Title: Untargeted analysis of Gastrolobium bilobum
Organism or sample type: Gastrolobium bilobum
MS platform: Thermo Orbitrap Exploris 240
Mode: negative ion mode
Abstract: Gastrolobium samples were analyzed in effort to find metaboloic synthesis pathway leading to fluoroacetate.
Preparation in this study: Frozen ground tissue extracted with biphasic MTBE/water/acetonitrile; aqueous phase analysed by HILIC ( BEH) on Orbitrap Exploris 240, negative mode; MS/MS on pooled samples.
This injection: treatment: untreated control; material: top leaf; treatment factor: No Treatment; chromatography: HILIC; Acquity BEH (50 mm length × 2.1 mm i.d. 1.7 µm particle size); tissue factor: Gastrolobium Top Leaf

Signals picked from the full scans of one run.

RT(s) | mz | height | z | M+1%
115 | 50.3251 | 5.5e4 | - | -
115 | 588.8975 | 5.5e5 | - | -
115 | 724.8724 | 3.4e5 | - | -
115 | 690.8787 | 2.7e5 | - | -
115 | 792.8599 | 1.5e5 | - | -
115 | 758.8658 | 1.4e5 | - | -
115 | 759.3667 | 5.5e4 | - | -
115 | 826.8543 | 7.3e4 | - | -
115 | 860.8480 | 6.9e4 | - | -
115 | 725.3744 | 5.2e4 | - | -
116 | 220.0826 | 1.7e5 | - | -
116 | 334.0757 | 9.0e4 | - | -
116 | 507.1354 | 1.2e5 | - | -
116 | 227.0661 | 9.9e4 | - | -
116 | 323.1348 | 8.2e4 | - | -
116 | 512.9826 | 8.0e4 | - | -
116 | 157.0255 | 6.7e4 | - | -
116 | 143.0350 | 5.7e5 | 1 | 9
116 | 59.0138 | 4.0e5 | - | -
116 | 230.9698 | 1.4e5 | - | -
116 | 68.9957 | 1.4e5 | - | -
116 | 114.9899 | 1.3e5 | - | -
116 | 309.0205 | 1.1e5 | - | -
116 | 160.0615 | 6.5e4 | - | -
116 | 101.0244 | 6.2e5 | - | -
116 | 163.0612 | 4.2e5 | - | -
116 | 131.0350 | 2.6e5 | - | -
116 | 227.0773 | 1.8e5 | - | -
116 | 145.0142 | 9.8e4 | - | -
116 | 97.0118 | 8.8e4 | - | -
116 | 444.9953 | 8.0e4 | - | -
116 | 192.8406 | 6.7e4 | - | -
116 | 377.0081 | 6.6e4 | - | -
116 | 125.0244 | 5.3e4 | - | -
116 | 173.0455 | 4.5e5 | 1 | 10
116 | 181.0718 | 4.2e5 | - | -
116 | 207.0510 | 4.2e5 | - | -
116 | 343.1246 | 2.4e5 | - | -
116 | 371.1197 | 8.7e4 | - | -
116 | 329.0881 | 8.3e4 | - | -
116 | 297.1190 | 7.3e4 | - | -
116 | 175.0248 | 7.0e4 | - | -
116 | 300.9742 | 5.3e4 | - | -
117 | 71.0138 | 4.1e5 | - | -
117 | 118.9926 | 3.9e5 | - | -
117 | 255.0722 | 2.8e5 | - | -
117 | 241.0330 | 1.4e5 | - | -
117 | 305.0181 | 9.5e4 | - | -
117 | 219.0510 | 7.5e4 | - | -
117 | 188.0563 | 5.7e4 | - | -
117 | 144.0666 | 5.4e4 | - | -
117 | 325.1142 | 5.2e4 | - | -
117 | 173.0092 | 1.6e5 | - | -
117 | 232.9867 | 6.1e4 | - | -
117 | 299.0984 | 2.0e5 | - | -
117 | 269.0878 | 1.1e5 | - | -
117 | 243.0510 | 8.3e4 | - | -
117 | 381.1040 | 7.1e4 | - | -
117 | 323.0598 | 1.9e5 | - | -
117 | 229.0485 | 9.4e4 | - | -
117 | 294.9824 | 6.1e4 | - | -
117 | 217.1194 | 6.0e4 | - | -
117 | 93.0079 | 5.3e5 | - | -
117 | 61.9884 | 4.2e5 | - | -
117 | 285.0828 | 3.3e5 | 1 | 12
117 | 100.9336 | 3.3e5 | - | -
117 | 215.0328 | 2.6e5 | - | -
117 | 307.0647 | 1.0e5 | - | -
117 | 173.9262 | 3.0e5 | - | -
117 | 168.9894 | 1.2e5 | - | -
117 | 315.0934 | 9.5e4 | - | -
117 | 145.9236 | 5.8e4 | - | -
117 | 144.9234 | 3.3e5 | - | -
117 | 68.9959 | 2.0e5 | - | -
117 | 182.9778 | 9.5e4 | - | -
117 | 242.0518 | 6.0e4 | - | -
118 | 129.9364 | 1.2e5 | - | -
118 | 530.8662 | 7.9e4 | - | -
118 | 444.9563 | 5.7e4 | - | -
118 | 98.9068 | 1.4e5 | - | -
118 | 329.1089 | 1.3e5 | - | -
118 | 308.9818 | 1.0e5 | - | -
118 | 376.9692 | 6.7e4 | - | -
118 | 136.8630 | 5.0e5 | - | -
118 | 116.9286 | 1.1e5 | - | -
118 | 80.0016 | 5.5e4 | - | -
119 | 138.8602 | 9.8e4 | - | -
119 | 157.8719 | 9.7e4 | - | -
119 | 462.8785 | 9.3e4 | - | -
119 | 455.1016 | 7.2e4 | - | -
119 | 387.1146 | 2.5e5 | 1 | 14
119 | 149.0455 | 6.7e5 | - | -
119 | 233.0279 | 1.5e5 | - | -
119 | 182.9778 | 1.1e5 | - | -
119 | 337.0777 | 6.4e4 | - | -
119 | 193.0354 | 6.0e4 | - | -
119 | 377.0861 | 5.8e4 | - | -
119 | 173.0064 | 4.8e5 | 1 | 6
119 | 163.0613 | 2.5e5 | - | -
119 | 99.0088 | 1.7e5 | - | -
119 | 189.9969 | 5.3e5 | - | -
119 | 187.9418 | 4.4e5 | - | -
119 | 240.9942 | 2.0e5 | - | -
119 | 229.9372 | 1.9e5 | - | -
119 | 237.0252 | 1.5e5 | - | -
119 | 68.9958 | 1.4e5 | - | -
119 | 305.0126 | 1.4e5 | - | -
119 | 297.0464 | 1.3e5 | - | -
119 | 217.0331 | 1.2e5 | - | -
119 | 274.9740 | 1.1e5 | - | -
119 | 233.9296 | 9.9e4 | - | -
119 | 130.0510 | 7.8e4 | - | -
119 | 180.0595 | 7.7e4 | - | -
119 | 254.0154 | 7.4e4 | - | -
119 | 343.9687 | 5.8e4 | - | -
119 | 189.0405 | 2.1e5 | - | -
119 | 367.9065 | 2.0e5 | - | -
119 | 289.0152 | 2.0e5 | - | -
119 | 226.9965 | 1.7e5 | - | -
119 | 144.0303 | 9.0e4 | - | -
119 | 218.9644 | 7.5e4 | - | -
119 | 217.1196 | 7.4e4 | - | -
119 | 233.9708 | 6.3e4 | - | -
119 | 234.0231 | 5.4e4 | - | -
120 | 417.0788 | 4.4e5 | 1 | 17
120 | 306.9193 | 6.3e4 | - | -
120 | 129.9758 | 2.4e5 | - | -
120 | 171.0299 | 8.3e4 | - | -
120 | 287.0523 | 6.2e4 | - | -
120 | 264.9345 | 5.4e4 | - | -
120 | 226.8013 | 1.1e5 | - | -
120 | 188.9331 | 5.4e4 | - | -
120 | 326.9034 | 2.5e5 | - | -
120 | 307.0665 | 6.9e4 | - | -
120 | 394.8907 | 2.8e5 | 1 | 10
120 | 224.8035 | 1.3e5 | - | -
120 | 210.8841 | 6.0e4 | - | -
120 | 290.9711 | 5.4e4 | - | -
120 | 530.8656 | 5.3e4 | - | -
120 | 155.8742 | 1.6e5 | - | -
121 | 132.9918 | 4.3e5 | - | -
121 | 435.8941 | 8.2e4 | - | -
121 | 229.0089 | 5.6e4 | - | -
121 | 329.1091 | 4.8e5 | 1 | 12
121 | 258.9159 | 1.8e5 | - | -
121 | 283.1036 | 1.5e5 | - | -
121 | 346.0985 | 1.3e5 | - | -
121 | 319.0799 | 8.8e4 | - | -
121 | 346.9784 | 8.5e4 | - | -
121 | 247.9600 | 7.1e4 | - | -
121 | 397.0964 | 2.1e5 | - | -
121 | 285.0828 | 1.1e5 | - | -
121 | 174.0771 | 6.5e4 | - | -
121 | 142.8966 | 6.4e4 | - | -
121 | 180.8997 | 5.7e4 | - | -
121 | 353.0703 | 2.8e5 | 1 | 16
121 | 302.0729 | 2.7e5 | - | -
121 | 275.0540 | 2.6e5 | - | -
121 | 345.1039 | 2.1e5 | - | -
121 | 277.0518 | 7.8e4 | - | -
121 | 403.0668 | 5.7e4 | - | -
121 | 389.1304 | 1.1e5 | - | -
121 | 182.9776 | 1.1e5 | - | -
121 | 327.1297 | 6.6e4 | - | -
122 | 203.0285 | 2.0e5 | - | -
122 | 254.0259 | 1.4e5 | - | -
122 | 68.9959 | 1.3e5 | - | -
122 | 431.1405 | 1.2e5 | - | -
122 | 373.1353 | 1.1e5 | - | -
122 | 358.1356 | 9.4e4 | - | -
122 | 186.0383 | 3.9e5 | - | -
122 | 118.0510 | 3.6e5 | - | -
122 | 146.9660 | 2.6e5 | - | -
122 | 322.0134 | 8.4e4 | - | -
122 | 227.0586 | 8.3e4 | - | -
122 | 210.9835 | 7.6e4 | - | -
122 | 222.9837 | 7.4e4 | - | -
122 | 246.0596 | 6.8e4 | - | -
122 | 304.0342 | 1.5e5 | - | -
122 | 332.0965 | 7.1e4 | - | -
122 | 231.9254 | 5.6e4 | - | -
122 | 475.1666 | 5.5e4 | - | -
122 | 390.0008 | 5.5e4 | - | -
122 | 269.0880 | 5.4e4 | - | -
122 | 135.0299 | 1.3e5 | - | -
122 | 319.0647 | 2.8e5 | - | -
122 | 461.1511 | 5.3e4 | - | -
123 | 197.9632 | 2.0e5 | - | -
123 | 217.0830 | 1.3e5 | - | -
123 | 227.0547 | 6.6e4 | - | -
123 | 344.0403 | 4.1e5 | - | -
123 | 245.9842 | 1.4e5 | - | -
123 | 366.0225 | 8.8e4 | - | -
123 | 299.9192 | 3.3e5 | - | -
123 | 290.9523 | 9.8e4 | - | -
123 | 230.9984 | 7.3e4 | - | -
123 | 249.0148 | 6.6e4 | - | -
123 | 327.0310 | 3.9e5 | 1 | 11
123 | 68.9959 | 1.5e5 | - | -
123 | 347.0594 | 6.9e4 | - | -
123 | 288.9546 | 1.1e5 | - | -
123 | 289.0398 | 5.8e4 | - | -
124 | 383.1196 | 3.9e5 | 1 | 15
124 | 93.0206 | 1.8e5 | - | -
124 | 226.9965 | 1.7e5 | - | -
124 | 371.1194 | 1.2e5 | - | -
124 | 395.0183 | 8.9e4 | - | -
124 | 365.0725 | 6.9e4 | - | -
124 | 399.9716 | 6.5e4 | - | -
124 | 355.0093 | 7.7e4 | - | -
124 | 290.9810 | 6.8e4 | - | -
124 | 287.0021 | 6.6e4 | - | -
124 | 91.0000 | 3.3e5 | - | -
124 | 384.0866 | 6.5e4 | - | -
124 | 91.0120 | 5.4e4 | - | -
124 | 305.0126 | 3.8e5 | 1 | 10
124 | 59.2418 | 2.9e5 | - | -
124 | 523.0892 | 2.0e5 | - | -
124 | 297.0463 | 6.5e4 | - | -
124 | 509.0211 | 8.1e4 | - | -
124 | 320.0923 | 3.8e5 | 1 | 12
124 | 550.0247 | 1.7e5 | - | -
124 | 642.0357 | 1.3e5 | - | -
124 | 143.9520 | 9.9e4 | - | -
125 | 233.9297 | 5.5e5 | - | -
125 | 59.2418 | 3.7e5 | - | -
125 | 431.1406 | 1.8e5 | - | -
125 | 173.0092 | 1.7e5 | - | -
125 | 249.9423 | 1.5e5 | - | -
125 | 237.0253 | 1.2e5 | - | -
125 | 175.9417 | 7.4e4 | - | -
125 | 59.3533 | 7.2e4 | - | -
125 | 96.7796 | 7.0e4 | - | -
125 | 507.1567 | 5.6e5 | 1 | 21
125 | 477.1468 | 3.7e5 | 1 | 20
125 | 521.1724 | 3.4e5 | 1 | 27
125 | 175.0612 | 2.6e5 | - | -
125 | 482.0369 | 2.4e5 | 1 | 28
125 | 400.0918 | 1.8e5 | - | -
125 | 188.9416 | 1.8e5 | - | -
125 | 349.8672 | 1.7e5 | - | -
125 | 185.9473 | 1.2e5 | - | -
125 | 436.0311 | 9.7e4 | - | -
125 | 157.9314 | 9.2e4 | - | -
125 | 429.1249 | 8.8e4 | - | -
125 | 227.0606 | 7.6e4 | - | -
125 | 267.9528 | 6.9e4 | - | -
125 | 415.1093 | 6.6e4 | - | -
125 | 391.8710 | 6.3e4 | - | -
125 | 189.9403 | 5.4e4 | - | -
125 | 729.2307 | 4.3e5 | 1 | 28
125 | 50.5672 | 3.0e5 | - | -
125 | 551.1830 | 2.6e5 | 1 | 25
125 | 203.9367 | 8.7e4 | - | -
125 | 59.2419 | 4.0e5 | - | -
125 | 186.9343 | 1.4e5 | - | -
125 | 401.1301 | 1.4e5 | - | -
125 | 68.9959 | 1.2e5 | - | -
125 | 227.0582 | 1.1e5 | - | -
125 | 129.9363 | 8.3e4 | - | -
125 | 471.0756 | 7.8e4 | - | -
125 | 441.0338 | 2.0e5 | - | -
125 | 173.9262 | 1.2e5 | - | -
125 | 439.0074 | 8.7e4 | - | -
125 | 487.1088 | 6.2e4 | - | -
125 | 469.1175 | 7.5e4 | - | -
125 | 409.0963 | 7.4e4 | - | -
125 | 601.1600 | 7.8e4 | - | -
125 | 547.1882 | 6.9e4 | - | -
126 | 89.0244 | 6.5e5 | - | -
126 | 290.9522 | 1.3e5 | - | -
126 | 505.1775 | 4.1e5 | 1 | 23
126 | 136.8631 | 3.0e5 | - | -
126 | 427.1071 | 2.1e5 | - | -
126 | 359.1198 | 1.8e5 | - | -
126 | 288.9546 | 1.8e5 | - | -
126 | 376.1097 | 1.6e5 | - | -
126 | 290.9811 | 8.7e4 | - | -
126 | 394.8907 | 7.7e4 | - | -
126 | 134.8652 | 6.5e5 | - | -
126 | 146.9660 | 1.6e5 | - | -
126 | 313.1142 | 9.2e4 | - | -
126 | 138.8602 | 7.3e4 | - | -
126 | 222.9836 | 6.4e4 | - | -
126 | 281.0878 | 1.4e5 | - | -
126 | 182.9779 | 1.1e5 | - | -
126 | 367.9065 | 1.0e5 | - | -
126 | 316.9480 | 8.0e4 | - | -
126 | 189.9970 | 6.8e4 | - | -
126 | 157.8720 | 6.8e4 | - | -
126 | 293.0492 | 5.9e4 | - | -
126 | 371.1195 | 2.4e5 | - | -
126 | 254.0154 | 1.7e5 | - | -
126 | 326.9034 | 1.0e5 | - | -
126 | 224.8035 | 6.8e4 | - | -
126 | 249.0149 | 6.7e4 | - | -
126 | 215.0327 | 6.4e4 | - | -
126 | 226.8011 | 5.8e4 | - | -
126 | 213.0493 | 1.8e5 | - | -
126 | 225.0616 | 1.6e5 | - | -
126 | 273.9786 | 1.5e5 | - | -
126 | 180.9731 | 8.9e4 | - | -
126 | 155.8742 | 8.8e4 | - | -
126 | 281.0369 | 8.1e4 | - | -
126 | 399.9717 | 7.7e4 | - | -
126 | 359.1072 | 7.1e4 | - | -
126 | 407.1064 | 5.9e4 | - | -
127 | 327.0311 | 4.1e5 | - | -
127 | 145.0619 | 3.1e5 | - | -
127 | 226.9964 | 1.6e5 | - | -
127 | 319.0648 | 1.6e5 | - | -
127 | 197.9632 | 1.2e5 | - | -
127 | 207.0511 | 8.5e4 | - | -
127 | 194.9885 | 6.0e4 | - | -
127 | 192.8406 | 5.3e4 | - | -
127 | 182.9778 | 1.0e5 | - | -
127 | 289.0400 | 8.9e4 | - | -
127 | 365.0724 | 1.6e5 | - | -
127 | 203.9601 | 8.3e4 | - | -
127 | 128.9595 | 7.3e4 | - | -
127 | 287.0019 | 5.2e4 | - | -
127 | 318.0807 | 5.7e5 | - | -
127 | 172.0228 | 3.8e5 | - | -
127 | 240.0102 | 1.7e5 | - | -
127 | 245.0430 | 1.6e5 | - | -
127 | 188.9418 | 1.3e5 | - | -
127 | 189.0129 | 1.2e5 | - | -
127 | 307.9978 | 9.6e4 | - | -
127 | 375.0366 | 5.3e4 | - | -
127 | 244.9633 | 5.9e5 | - | -
127 | 347.0596 | 3.0e5 | - | -
127 | 231.0599 | 2.5e5 | - | -
127 | 290.9693 | 1.4e5 | - | -
127 | 288.0313 | 1.0e5 | - | -
127 | 217.9919 | 9.3e4 | - | -
127 | 365.0211 | 7.9e4 | - | -
127 | 331.9843 | 6.3e5 | - | -
127 | 245.0337 | 3.1e5 | - | -
127 | 233.9364 | 2.5e5 | - | -
127 | 258.0707 | 2.2e5 | - | -
127 | 297.0827 | 1.3e5 | - | -
128 | 355.0460 | 3.1e5 | - | -
128 | 311.0222 | 1.3e5 | - | -
128 | 389.0929 | 1.1e5 | - | -
128 | 231.9164 | 1.0e5 | - | -
128 | 204.0856 | 6.9e4 | - | -
128 | 362.8756 | 6.5e4 | - | -
128 | 302.0718 | 6.4e4 | - | -
128 | 254.0518 | 5.3e5 | - | -
128 | 249.9421 | 1.4e5 | - | -
128 | 357.1037 | 1.3e5 | - | -
128 | 267.9528 | 8.6e4 | - | -
128 | 227.9369 | 7.9e4 | - | -
128 | 273.9420 | 6.7e4 | - | -
128 | 82.9719 | 6.6e4 | - | -
128 | 327.0935 | 6.1e4 | - | -
128 | 243.0347 | 2.7e5 | - | -
128 | 309.0688 | 9.2e4 | - | -
128 | 571.1203 | 5.4e4 | - | -
128 | 373.0838 | 4.6e5 | - | -
128 | 89.0356 | 1.1e5 | - | -
128 | 376.0555 | 3.1e5 | 1 | 24
128 | 397.0702 | 1.8e5 | - | -
128 | 173.0091 | 1.3e5 | - | -
128 | 307.1009 | 1.2e5 | - | -
128 | 493.0734 | 1.1e5 | - | -
128 | 71.0139 | 7.0e4 | - | -
128 | 147.0299 | 4.8e5 | - | -
128 | 209.0667 | 4.5e5 | - | -
128 | 317.0100 | 3.9e5 | - | -
128 | 483.1179 | 1.7e5 | - | -
128 | 193.0353 | 8.3e4 | - | -
129 | 209.0303 | 1.2e5 | - | -
129 | 339.9617 | 8.2e4 | - | -
129 | 388.0214 | 7.7e4 | - | -
129 | 116.9286 | 6.9e4 | - | -
129 | 166.0438 | 6.8e4 | - | -
129 | 100.9335 | 5.6e4 | - | -
129 | 315.0422 | 6.5e5 | - | -
129 | 363.0245 | 3.7e5 | - | -
129 | 297.0315 | 2.1e5 | - | -
129 | 289.0154 | 1.6e5 | - | -
129 | 449.0725 | 1.1e5 | - | -
129 | 473.1625 | 1.1e5 | - | -
129 | 404.0276 | 1.1e5 | - | -
129 | 251.0049 | 9.9e4 | - | -
129 | 114.0197 | 6.3e4 | - | -
129 | 353.0692 | 4.9e5 | 1 | 15
129 | 439.1172 | 2.9e5 | - | -
129 | 115.0037 | 2.6e5 | - | -
129 | 216.0238 | 1.9e5 | - | -
129 | 517.0598 | 1.3e5 | - | -
129 | 301.0556 | 1.1e5 | - | -
129 | 593.1529 | 8.2e4 | - | -
129 | 317.9798 | 1.3e5 | - | -
129 | 507.1046 | 1.0e5 | - | -
129 | 413.0788 | 8.7e4 | - | -
129 | 431.0120 | 7.8e4 | - | -
129 | 273.0204 | 7.4e4 | - | -
129 | 345.0916 | 4.9e5 | 1 | 13
